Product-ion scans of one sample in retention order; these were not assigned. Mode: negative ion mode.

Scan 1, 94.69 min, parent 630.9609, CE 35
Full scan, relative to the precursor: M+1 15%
Mass	Relative intensity
281.2363	371
331.1572	593
343.8809	253
369.0904	461
381.1176	999
431.0611	534
533.1899	231
543.4761	491
546.4688	320
554.6706	219
570.9919	292
571.6600	263
594.7138	461
601.7289	376
610.9952	552
612.0500	213
613.2298	835
614.4197	426

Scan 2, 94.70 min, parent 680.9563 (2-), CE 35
Mass	Relative intensity
271.1376	191
276.9197	249
279.3122	169
308.7188	171
331.0829	659
347.1570	219
380.9193	563
418.8297	252
557.5956	197
597.6440	194
617.5885	183
623.5246	352
626.9158	233
636.6233	309
640.9863	240
662.0104	314
662.6247	517
663.3536	999

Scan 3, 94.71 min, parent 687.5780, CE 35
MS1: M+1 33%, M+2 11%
Mass	Relative intensity
462.2006	15
524.3265	25
536.9329	34
580.9841	25
625.1227	15
626.3718	17
627.6001	52
630.3896	34
641.9008	104
642.7328	999
643.5043	22
645.8596	18
654.7214	24
668.2835	76
669.0475	22
670.3336	71
671.7817	92
672.8752	25

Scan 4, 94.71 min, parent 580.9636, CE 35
Mass	Relative intensity
281.0092	189
331.1362	173
365.2027	159
380.9630	263
491.2584	146
493.1554	109
512.8243	287
515.5875	118
518.3229	143
519.3592	413
521.4585	351
522.4008	124
535.3679	136
536.2651	212
537.5703	155
561.1589	110
562.5482	999
563.6907	812

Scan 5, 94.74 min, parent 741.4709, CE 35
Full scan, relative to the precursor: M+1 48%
Mass	Relative intensity
253.2369	16
277.3159	117
413.2048	32
487.2208	27
505.2339	999
664.8753	13
723.2745	23

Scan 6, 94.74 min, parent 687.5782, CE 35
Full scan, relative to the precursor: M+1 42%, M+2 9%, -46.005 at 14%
Mass	Relative intensity
333.1004	11
345.2954	14
418.0385	17
433.2069	21
436.3744	10
439.3090	11
513.3919	12
537.1114	15
627.6167	15
629.7066	13
641.6101	999
643.5246	35
651.1722	28
666.8848	13
669.0269	29
669.8649	55
671.4808	31

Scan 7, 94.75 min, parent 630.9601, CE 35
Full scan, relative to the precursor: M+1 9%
Mass	Relative intensity
281.1881	834
309.1057	179
330.9775	276
381.0874	595
385.2281	172
429.1572	186
430.9606	748
442.1798	249
471.3467	299
513.8708	317
557.0815	172
573.4921	288
585.2785	170
587.4335	347
590.7500	195
611.1218	349
612.2291	999
613.3875	975

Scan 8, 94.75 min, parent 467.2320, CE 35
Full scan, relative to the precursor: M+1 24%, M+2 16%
Mass	Relative intensity
405.4635	30
407.1745	11
409.3357	18
421.2366	20
422.4224	12
423.3533	62
449.3517	999
450.2938	192
451.3938	19
452.3599	11

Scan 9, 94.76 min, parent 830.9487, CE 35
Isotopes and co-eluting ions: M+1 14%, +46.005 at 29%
Mass	Relative intensity
277.2580	321
319.0456	320
331.1704	246
369.2264	253
430.9700	278
553.3746	272
575.2703	589
577.4395	659
580.9535	343
723.8824	493
757.5184	304
759.3489	250
770.4852	999
776.7774	421
791.1653	269
798.8876	309
803.8973	497
822.4261	369

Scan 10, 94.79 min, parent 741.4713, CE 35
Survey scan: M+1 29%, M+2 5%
Mass	Relative intensity
277.2860	124
279.2811	29
413.1679	19
505.3975	999
507.4109	11
695.0412	11
697.6341	29
721.1892	10
722.2343	14

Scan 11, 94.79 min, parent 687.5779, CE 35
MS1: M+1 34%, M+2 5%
Mass	Relative intensity
227.0298	20
347.3683	12
433.3695	10
451.1947	15
463.0574	11
603.3745	19
606.7734	15
611.5948	20
620.1765	16
628.8959	17
641.6019	999
642.5555	14
651.2531	36
667.1010	39
668.1597	24
669.3903	50
670.8222	20
671.8542	10

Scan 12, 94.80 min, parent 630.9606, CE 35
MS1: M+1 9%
Mass	Relative intensity
187.0943	285
281.2334	316
331.1602	759
380.9549	529
431.1635	900
539.8828	374
543.2787	430
556.3331	534
569.5792	337
570.5696	561
574.0054	277
584.1621	999
585.0167	895
587.2244	929
611.0051	679
612.6937	860
613.9153	933
630.9644	650

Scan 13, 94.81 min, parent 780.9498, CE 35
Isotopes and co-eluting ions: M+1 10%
Mass	Relative intensity
280.9730	97
331.1457	84
381.0794	76
448.5004	42
556.5969	55
581.1063	83
627.0807	43
673.6541	50
682.6485	41
712.1577	46
714.9806	61
734.1190	84
734.7685	141
735.6478	60
736.7221	165
737.5386	119
762.6069	999
763.6816	235

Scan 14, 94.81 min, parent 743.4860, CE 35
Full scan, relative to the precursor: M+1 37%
Mass	Relative intensity
278.2587	61
280.3391	74
281.2402	37
393.4459	31
413.1662	41
414.3719	102
416.2340	28
507.5847	285
508.3208	592
509.3832	331
641.5772	31
681.0096	999
685.6058	36
699.2980	36
701.5142	119
707.5808	31
725.0456	99
727.3272	95

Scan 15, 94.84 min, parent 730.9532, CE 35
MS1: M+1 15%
Mass	Relative intensity
241.2304	234
281.0675	249
318.9097	260
331.0425	457
381.1804	259
419.1243	313
431.2408	284
454.4956	225
495.5147	226
522.9320	206
530.8887	763
666.6993	259
684.3711	365
693.9065	284
712.1203	232
713.4545	999
714.9072	304
727.1200	217

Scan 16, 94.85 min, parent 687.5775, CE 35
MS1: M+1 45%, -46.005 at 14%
Mass	Relative intensity
281.3089	23
405.3307	16
432.8243	24
463.5120	23
471.1057	21
485.5936	24
597.0208	15
599.6027	24
603.3394	25
619.5247	21
627.1356	16
641.6204	999
643.3231	57
644.7924	27
666.9658	60
668.8878	75
669.4930	19
671.6339	17

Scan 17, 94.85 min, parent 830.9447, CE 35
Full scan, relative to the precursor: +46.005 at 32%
Mass	Relative intensity
330.8731	504
391.3809	433
519.3143	180
553.3909	382
577.5573	625
581.1788	294
662.1159	512
678.4962	432
681.0150	407
742.0525	357
762.7814	464
771.5422	330
784.5472	546
785.2047	195
787.8546	247
811.5923	311
812.6221	999
813.9681	313

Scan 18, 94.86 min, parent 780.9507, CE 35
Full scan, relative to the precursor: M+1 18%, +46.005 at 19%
Mass	Relative intensity
281.2249	184
430.9339	90
480.8737	86
482.1825	52
531.2852	116
541.6357	98
565.1603	59
641.2798	87
691.3137	55
705.7060	58
718.7968	54
720.6855	49
726.6100	160
734.7612	173
735.8106	86
737.0514	287
738.1038	128
762.5547	999

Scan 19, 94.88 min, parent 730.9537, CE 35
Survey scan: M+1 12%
Mass	Relative intensity
219.1190	355
280.9852	999
330.9989	291
368.9326	299
380.9576	956
419.1143	457
469.1347	642
471.3325	308
480.9968	587
486.5688	317
586.5718	635
662.1067	286
684.0223	671
686.6177	379
694.0197	338
712.4227	711
713.6789	421
714.9678	274

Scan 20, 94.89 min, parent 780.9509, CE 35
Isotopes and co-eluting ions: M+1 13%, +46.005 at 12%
Mass	Relative intensity
269.0575	41
299.3109	48
381.3158	56
431.0164	88
581.0505	48
644.9260	47
692.4345	72
712.5118	50
720.5970	105
722.7430	69
734.7661	116
735.6643	43
736.6474	82
747.7012	51
760.8980	48
762.4817	999
763.4744	155
766.5197	46

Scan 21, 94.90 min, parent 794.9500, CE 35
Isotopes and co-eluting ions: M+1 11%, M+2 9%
Mass	Relative intensity
537.2538	14
538.3387	15
539.4167	13
731.0330	999
748.4335	232
749.2984	37
751.2365	34
758.8194	10
775.0197	36
776.7054	60
777.5926	12

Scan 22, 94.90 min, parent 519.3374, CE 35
Mass	Relative intensity
223.0501	15
264.9455	112
266.2425	18
364.3527	19
431.4219	16
459.4342	21
463.4291	18
465.3980	26
475.4126	408
476.4261	134
479.0331	19
487.1492	18
488.9371	17
498.9073	25
501.3058	999
502.4413	404
503.4052	345
504.4459	123

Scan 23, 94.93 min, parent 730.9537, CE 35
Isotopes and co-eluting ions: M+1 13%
Mass	Relative intensity
268.9207	194
281.1673	816
307.1498	168
331.1083	205
381.2342	422
431.1711	245
481.2209	233
495.4564	495
530.9501	220
597.0328	335
670.1572	177
671.4107	225
691.0832	187
694.3353	163
702.8043	188
712.4290	301
713.5963	903
715.1353	999

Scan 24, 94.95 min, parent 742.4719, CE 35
Mass	Relative intensity
277.2457	113
278.2552	14
279.1662	15
410.4308	15
412.2365	339
413.2698	47
483.4141	12
487.3826	24
505.3439	999
506.3340	510
566.4964	11
666.4361	25
670.3909	12
679.5182	12
697.6382	52
698.7045	12
723.3459	26
724.4229	41

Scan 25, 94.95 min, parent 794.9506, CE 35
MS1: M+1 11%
Mass	Relative intensity
537.8128	32
541.4589	11
685.2006	16
701.6139	11
710.4025	21
731.0423	999
736.5786	22
748.5126	232
750.7816	12
775.1205	30
776.3520	47

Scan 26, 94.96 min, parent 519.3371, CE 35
Mass	Relative intensity
265.0300	121
266.1757	18
451.1550	28
459.2961	22
463.4144	27
465.2359	44
469.0045	19
473.0458	39
475.4404	274
476.3541	67
477.8956	19
479.0888	43
498.7299	29
501.3641	999
502.5463	296
503.4255	354
504.4421	132
517.6807	17

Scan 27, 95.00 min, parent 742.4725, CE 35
Mass	Relative intensity
253.2704	26
277.3381	86
278.2784	35
411.2992	15
412.3237	204
413.4697	22
487.1809	37
505.3038	999
506.3743	385
662.8007	15
723.7494	17
724.5033	47

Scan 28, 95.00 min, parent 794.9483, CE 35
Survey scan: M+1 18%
Mass	Relative intensity
464.1655	24
538.1633	16
539.3715	11
550.3309	11
627.0428	12
718.4908	11
720.9426	11
730.9385	999
737.0052	11
748.4608	227
750.8266	34
754.9272	13
775.0316	27
776.8270	55
777.5765	30

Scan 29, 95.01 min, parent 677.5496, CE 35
Mass	Relative intensity
379.1431	151
411.3005	142
531.2678	169
587.7300	119
608.9431	177
612.8509	343
615.5379	595
617.3897	256
630.8029	285
631.6246	388
633.5718	333
637.6451	145
641.5929	390
648.8148	175
657.0645	209
658.3821	192
659.4779	999
660.5184	232

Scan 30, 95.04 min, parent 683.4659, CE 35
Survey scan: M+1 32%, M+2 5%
Mass	Relative intensity
251.3106	44
253.1867	118
255.2854	465
277.1827	999
279.3262	240
423.2939	147
439.6769	52
445.3936	68
447.8306	56
499.8038	46
614.9708	47
616.8738	46
623.3602	103
637.3400	96
646.5557	54
647.7291	82
664.8347	119
667.5428	59

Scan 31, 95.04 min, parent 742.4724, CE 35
Mass	Relative intensity
253.2542	28
277.3286	118
279.2210	14
412.3367	194
413.2395	36
414.0793	10
463.2983	27
487.4002	26
505.3209	999
506.3085	332
696.4651	10
723.6019	40
724.6895	10

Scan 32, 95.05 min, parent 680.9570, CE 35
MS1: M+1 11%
Mass	Relative intensity
251.1699	304
279.2664	540
281.1138	484
295.3517	333
330.9100	562
381.0595	745
465.3879	345
535.6511	279
578.7711	490
618.5538	374
621.1124	613
622.0590	595
634.3016	999
637.5217	623
639.6707	440
653.0416	432
662.4151	956
663.6151	480

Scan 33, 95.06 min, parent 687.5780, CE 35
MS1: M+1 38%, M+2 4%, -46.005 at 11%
Mass	Relative intensity
322.0284	33
374.1519	26
404.4852	32
497.8577	34
519.1790	21
608.3099	58
620.2146	41
628.3677	21
631.1988	24
641.9459	251
642.7447	999
645.6091	55
654.7776	47
660.4689	39
668.8577	41
670.3820	142
671.6452	35
673.2509	65

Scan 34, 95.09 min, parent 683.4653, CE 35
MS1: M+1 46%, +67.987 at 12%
Mass	Relative intensity
225.2504	30
253.0895	103
254.7339	93
277.2325	999
279.3422	205
423.3664	226
445.3812	93
465.4570	33
473.2843	37
511.0686	51
577.3743	41
623.2173	45
637.2209	104
639.2929	62
647.4956	35
663.0439	37
665.0954	278
668.6454	32

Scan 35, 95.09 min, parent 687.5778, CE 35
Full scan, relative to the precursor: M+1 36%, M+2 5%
Mass	Relative intensity
314.0199	23
342.8928	22
466.9926	23
516.8321	38
597.5826	32
599.4563	27
606.1454	26
609.0557	47
610.2526	35
620.2259	52
629.3975	23
641.5964	60
642.6899	999
654.5329	22
668.2111	55
669.1191	98
670.4156	104
671.4094	85

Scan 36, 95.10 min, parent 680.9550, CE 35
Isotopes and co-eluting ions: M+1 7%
Mass	Relative intensity
269.0902	120
279.2794	205
281.0428	249
294.1141	156
318.9912	161
330.9084	122
370.3258	137
408.7183	125
463.2592	129
480.8759	178
508.8796	137
550.5065	200
620.6194	357
634.4402	330
636.6071	292
637.7377	420
660.9264	192
662.8224	999

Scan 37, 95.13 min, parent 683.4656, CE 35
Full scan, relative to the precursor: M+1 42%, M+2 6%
Mass	Relative intensity
253.2505	111
255.2534	374
277.2488	999
279.3179	235
421.3967	47
423.3186	230
450.3051	48
558.1568	44
564.6454	42
565.5680	71
606.8082	49
615.6688	47
620.7584	38
637.5558	50
639.4023	66
647.0486	60
664.6394	153
665.4854	145

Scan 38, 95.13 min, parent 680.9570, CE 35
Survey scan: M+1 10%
Mass	Relative intensity
253.1439	120
278.8208	131
331.0437	290
381.0007	186
391.3058	183
428.3781	126
431.0558	133
495.5068	129
522.3486	256
527.2241	186
614.6954	127
617.0291	130
619.6445	159
621.6128	194
622.7122	209
653.0297	431
662.3516	999
663.2124	917

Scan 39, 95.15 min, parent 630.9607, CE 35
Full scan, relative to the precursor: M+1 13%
Mass	Relative intensity
281.1724	174
330.9070	198
431.0073	154
481.0692	307
538.8824	141
563.2416	175
565.1762	137
570.9759	294
584.1882	220
585.2521	224
586.3006	229
587.5657	403
591.2201	219
594.2039	189
597.7297	138
602.9550	171
611.0532	336
612.3531	999

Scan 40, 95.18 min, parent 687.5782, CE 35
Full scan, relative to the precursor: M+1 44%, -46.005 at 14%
Mass	Relative intensity
311.2747	12
429.2945	24
505.2938	15
507.5307	16
533.1536	12
550.8073	12
557.4731	26
561.4622	13
565.4427	11
587.6485	16
619.5135	14
641.6367	999
642.7220	16
644.3766	13
649.4010	17
667.0936	33
667.6939	23
669.3945	89

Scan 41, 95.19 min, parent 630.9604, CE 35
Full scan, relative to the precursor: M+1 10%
Mass	Relative intensity
281.1724	717
319.0145	402
331.1996	382
359.3520	203
371.2855	172
380.9997	999
509.4240	301
557.1815	181
559.6184	170
571.1652	678
584.1474	260
586.3282	171
587.7752	306
588.6979	259
591.0521	166
610.9355	582
612.4182	548
613.3965	389

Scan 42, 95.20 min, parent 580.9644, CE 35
Mass	Relative intensity
280.9394	463
331.1721	199
380.9619	248
430.9114	164
507.5010	197
512.1816	316
517.5457	359
518.5386	266
519.4919	719
521.4778	316
523.3889	168
533.9370	199
536.3746	709
537.3325	393
545.3041	277
549.4626	196
562.2851	537
563.5182	999

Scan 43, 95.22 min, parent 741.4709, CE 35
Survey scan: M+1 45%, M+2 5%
Mass	Relative intensity
253.1822	17
279.3441	20
413.2419	24
505.3852	999
653.3004	11
697.7298	24
704.8533	11
722.9786	16

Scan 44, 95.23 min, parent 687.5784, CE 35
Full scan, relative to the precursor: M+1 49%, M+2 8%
Mass	Relative intensity
273.1515	19
345.0411	12
363.7194	14
454.9453	12
465.7961	21
503.1135	15
581.3030	19
587.5397	15
589.1051	18
619.7877	51
627.5556	14
629.3181	20
641.6743	999
642.4438	16
643.5938	70
645.7273	12
667.2763	43
669.4755	43

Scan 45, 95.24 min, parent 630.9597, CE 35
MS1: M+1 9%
Mass	Relative intensity
218.7966	110
281.0082	438
331.1178	353
358.6750	176
381.1871	357
415.3421	281
429.4336	110
430.9574	198
492.1920	115
503.9586	110
556.7822	131
570.6381	137
589.8224	183
591.1005	227
597.2563	185
612.1860	955
613.0991	999
613.8085	274

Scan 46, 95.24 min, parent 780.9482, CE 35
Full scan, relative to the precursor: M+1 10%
Mass	Relative intensity
218.9226	51
268.9632	50
280.8242	153
381.0390	72
463.4883	49
495.3984	91
518.9448	51
669.7308	48
693.2460	52
696.3806	49
712.7957	77
733.9481	79
734.7460	135
736.4434	260
737.3799	55
760.9891	69
762.4800	999
763.6297	226

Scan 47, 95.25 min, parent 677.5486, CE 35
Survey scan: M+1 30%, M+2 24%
Mass	Relative intensity
495.2773	138
527.5032	87
575.4363	93
593.2105	308
603.5361	79
613.0272	242
614.3883	115
615.6311	418
619.4971	114
623.4223	77
630.8433	328
633.3849	599
639.3337	236
641.3619	80
642.2158	108
659.4022	999
660.4567	129
673.5914	95

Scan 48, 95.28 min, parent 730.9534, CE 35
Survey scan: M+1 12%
Mass	Relative intensity
218.8435	252
269.1189	306
281.1464	997
331.1346	707
380.9382	608
431.1352	346
448.5255	396
465.3609	762
479.1628	353
495.5408	512
531.1055	323
583.2166	310
684.7862	999
686.3312	424
694.3395	255
712.2805	884
713.0445	595
713.6552	809

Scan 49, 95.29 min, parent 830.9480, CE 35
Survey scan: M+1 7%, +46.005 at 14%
Mass	Relative intensity
380.9452	999
391.3046	331
431.0963	181
525.2827	315
553.3547	696
554.3489	218
558.4830	839
577.6030	209
581.0372	166
661.7955	377
680.8412	370
756.7022	363
770.7415	272
776.7470	339
784.6727	978
810.8350	400
812.5541	586
825.6295	209

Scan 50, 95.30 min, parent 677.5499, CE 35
Mass	Relative intensity
367.0393	98
409.8597	96
452.9810	99
537.6537	106
579.4684	150
603.5864	108
605.7214	105
612.9778	100
615.7729	447
619.5923	236
631.2637	579
633.5964	417
635.0468	92
641.3588	478
656.7263	129
658.5186	267
659.5813	999
660.4446	315

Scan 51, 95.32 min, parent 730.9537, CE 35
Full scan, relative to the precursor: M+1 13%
Mass	Relative intensity
264.8677	205
281.0022	447
319.0312	328
331.0628	318
337.1852	319
381.1144	317
431.1002	240
479.3685	156
486.3743	191
495.3118	272
529.0622	172
662.2280	205
669.5882	251
671.4699	281
684.2626	495
687.6483	408
712.4717	999
713.7336	517

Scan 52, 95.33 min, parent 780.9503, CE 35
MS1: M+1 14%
Mass	Relative intensity
319.0652	64
331.0201	100
430.9654	127
513.7233	121
522.2195	89
524.4338	77
571.1957	104
581.1615	133
678.4904	57
684.6122	82
708.6776	61
712.2014	58
717.6049	59
720.5836	60
735.7891	90
760.8011	128
762.3699	999
763.4924	162

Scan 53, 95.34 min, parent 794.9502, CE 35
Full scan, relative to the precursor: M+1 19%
Mass	Relative intensity
464.2758	17
535.5510	19
603.6423	17
730.9063	999
748.4860	213
756.7274	11
758.5208	15
759.7218	10
775.0541	92
776.5699	15

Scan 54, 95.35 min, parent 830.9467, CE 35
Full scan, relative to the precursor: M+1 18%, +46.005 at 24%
Mass	Relative intensity
255.3071	196
281.1475	247
331.2057	673
391.4175	389
553.4437	251
581.0082	416
598.4091	195
743.8434	210
750.9577	374
751.5839	199
757.3994	370
770.4395	899
771.0560	455
784.5582	999
787.2283	367
794.5336	985
811.8038	208
813.9984	202

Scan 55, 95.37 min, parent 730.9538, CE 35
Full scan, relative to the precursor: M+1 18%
Mass	Relative intensity
280.8483	298
331.1530	492
369.0782	196
380.7562	394
431.0532	371
468.5061	186
478.2281	225
480.8938	573
510.5557	314
531.0521	525
535.4377	269
662.4364	258
670.4437	261
685.7719	271
712.3592	999
713.7006	619
714.5798	293
715.3998	500

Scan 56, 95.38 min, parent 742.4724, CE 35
Mass	Relative intensity
253.2088	20
277.2768	76
278.2520	33
343.2497	10
412.2700	331
483.3707	26
484.4362	12
487.4076	41
491.5491	18
505.2936	999
506.2689	364
657.8013	20
695.4733	12
698.0769	14
722.2046	17
723.4286	36
724.5733	41
727.1899	18

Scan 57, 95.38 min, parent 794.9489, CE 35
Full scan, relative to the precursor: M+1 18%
Mass	Relative intensity
225.1556	16
446.2947	10
537.6612	23
538.5336	23
539.3026	11
568.0572	15
637.1900	11
696.8582	14
710.3349	11
730.8760	999
748.5314	272
750.8237	16
767.1354	17
774.9641	32
776.6065	52

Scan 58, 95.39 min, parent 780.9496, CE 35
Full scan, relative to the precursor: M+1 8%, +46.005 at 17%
Mass	Relative intensity
380.8437	103
418.5157	111
431.2154	119
522.4958	103
537.2456	75
539.4133	95
572.3024	71
581.0591	104
606.4567	60
704.9578	71
712.4206	82
713.1941	60
734.2747	214
736.0923	100
736.8577	77
761.2328	64
762.5783	999
763.5054	161

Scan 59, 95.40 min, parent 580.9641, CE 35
Mass	Relative intensity
327.0396	150
381.1034	389
505.5138	218
507.1275	176
512.5912	300
518.3246	215
519.3525	175
521.5838	259
523.3821	355
534.2350	249
535.5486	189
536.3431	241
537.4727	776
544.4503	526
545.4941	310
562.3090	935
563.5171	999
565.6270	190

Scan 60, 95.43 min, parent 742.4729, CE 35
Mass	Relative intensity
277.2635	140
278.3473	46
280.1681	16
412.2169	256
413.4394	26
463.2480	13
487.1672	14
505.3481	999
506.4587	352
667.8602	10
681.9114	13
697.8135	37
698.9311	14
722.0378	11
723.4733	20
724.5862	60

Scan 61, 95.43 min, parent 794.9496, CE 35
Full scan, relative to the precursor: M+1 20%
Mass	Relative intensity
537.2740	36
705.3467	12
710.3776	19
731.0413	999
735.4153	17
736.5410	10
748.4960	308
765.8170	11
774.9793	23
776.8577	31

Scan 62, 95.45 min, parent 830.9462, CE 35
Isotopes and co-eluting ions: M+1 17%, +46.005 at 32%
Mass	Relative intensity
241.0584	439
331.1337	661
381.1250	759
553.3427	613
561.3893	388
575.5406	984
576.3532	510
631.0404	557
681.2615	441
723.0435	653
761.4586	459
770.7277	999
776.6354	526
784.6780	619
786.9827	896
791.0283	675
810.5706	377
813.0787	748

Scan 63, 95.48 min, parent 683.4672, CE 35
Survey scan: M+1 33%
Mass	Relative intensity
253.2876	70
255.2780	469
277.2837	999
279.2935	196
303.7055	48
409.7623	47
423.3727	98
444.8940	50
479.3706	44
595.5164	46
611.4549	54
623.6938	50
624.9807	52
636.8898	60
639.3713	159
647.3210	74
664.6671	155
665.6127	242

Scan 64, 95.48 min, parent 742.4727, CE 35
Mass	Relative intensity
278.3270	23
411.2478	10
412.3372	260
413.3275	29
483.4538	18
487.3085	26
505.3116	999
506.3685	411
670.3992	13
696.6722	15
697.6073	47
698.4440	27
723.6580	18
724.7552	30

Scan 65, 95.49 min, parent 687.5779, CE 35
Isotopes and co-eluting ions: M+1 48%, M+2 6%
Mass	Relative intensity
256.0906	30
388.1265	17
405.3876	16
423.2531	25
448.1731	22
468.2150	16
536.5106	32
580.9987	109
605.1943	43
605.9274	36
607.3188	25
642.5312	999
643.5123	27
644.5280	27
668.3928	28
670.5168	90
672.2192	37
673.1718	61

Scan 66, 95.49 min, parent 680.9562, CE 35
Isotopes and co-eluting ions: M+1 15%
Mass	Relative intensity
218.7640	191
269.0053	223
280.8058	207
431.1636	253
533.1772	238
564.1450	214
586.9014	192
595.6020	208
612.1651	299
616.9397	194
621.5361	224
626.4868	230
629.6553	586
634.3564	485
636.5315	444
637.5588	470
662.6202	999
663.6168	411

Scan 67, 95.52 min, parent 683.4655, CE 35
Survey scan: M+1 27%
Mass	Relative intensity
253.2916	41
255.2267	355
277.3062	999
279.3474	184
381.1578	33
419.8472	27
421.2949	26
423.4429	116
445.4724	27
493.4952	31
529.0500	30
624.8767	33
636.6959	36
637.4656	26
648.7022	26
662.8849	75
664.5177	56
665.2172	201

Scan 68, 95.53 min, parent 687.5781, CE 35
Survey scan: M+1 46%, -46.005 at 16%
Mass	Relative intensity
376.3980	26
434.7579	28
445.0218	21
464.6605	42
518.3307	29
537.1934	43
590.0025	56
604.0453	22
605.2780	23
620.9752	26
627.3067	23
642.1682	268
642.7972	999
644.2990	23
649.4449	25
652.1992	22
667.9117	38
670.2778	90

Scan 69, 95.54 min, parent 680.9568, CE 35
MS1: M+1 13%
Mass	Relative intensity
281.1264	450
331.1238	513
381.0137	363
481.2109	435
536.6473	234
562.3121	334
593.7307	243
607.9338	403
618.6326	375
620.5508	597
621.5916	434
634.4758	688
636.5827	717
637.3977	369
653.5143	228
661.1398	380
662.6041	639
663.2376	999

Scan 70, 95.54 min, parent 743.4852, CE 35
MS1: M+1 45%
Mass	Relative intensity
277.2752	65
280.2488	113
414.5054	94
494.4047	42
507.3214	282
508.3695	584
509.3489	491
608.7370	26
681.0608	999
683.5479	40
699.0274	72
700.9704	77
709.0016	33
717.2819	36
724.6295	56
725.3501	65
726.5925	59
727.6762	100

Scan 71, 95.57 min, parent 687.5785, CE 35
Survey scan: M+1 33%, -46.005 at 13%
Mass	Relative intensity
356.7607	25
369.2728	22
375.3035	19
434.8145	18
514.1561	23
536.7937	47
581.1035	26
599.9510	31
601.7292	21
620.1041	33
627.4874	34
641.9454	107
642.7758	999
643.8926	105
660.4648	28
670.4125	111
672.5496	20
674.6166	21

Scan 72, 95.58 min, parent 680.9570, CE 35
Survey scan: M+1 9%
Mass	Relative intensity
255.2952	324
280.9963	426
331.0627	345
381.3001	294
431.2768	216
465.7610	311
481.3517	536
546.4421	197
592.3657	579
620.1211	211
621.1622	302
622.4115	374
634.4335	326
636.8967	498
646.7766	266
660.7947	194
662.4930	693
663.6207	999

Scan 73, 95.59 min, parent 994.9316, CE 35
Mass	Relative intensity
292.9826	50
481.0058	32
486.4346	30
654.7897	28
664.6222	36
688.4171	67
837.3021	58
841.9956	101
904.7605	28
930.8854	999
948.4772	136
950.8649	164
955.0127	24
958.5811	63
974.8323	240
976.0569	54
976.8035	20
978.0352	22

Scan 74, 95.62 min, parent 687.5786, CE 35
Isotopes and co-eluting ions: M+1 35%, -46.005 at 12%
Mass	Relative intensity
281.2278	53
345.1688	40
381.0729	21
415.8276	34
423.3716	56
433.2341	22
438.9152	18
458.2723	20
484.4680	20
515.4097	20
551.0822	15
599.3888	30
614.7747	16
641.0974	144
641.7716	999
644.5314	20
669.3209	84
671.4965	44

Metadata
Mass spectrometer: LTQ-FT (Thermo Fisher Scientific)
This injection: blank injection
Title: LC-MS analysis of parsley
Accession: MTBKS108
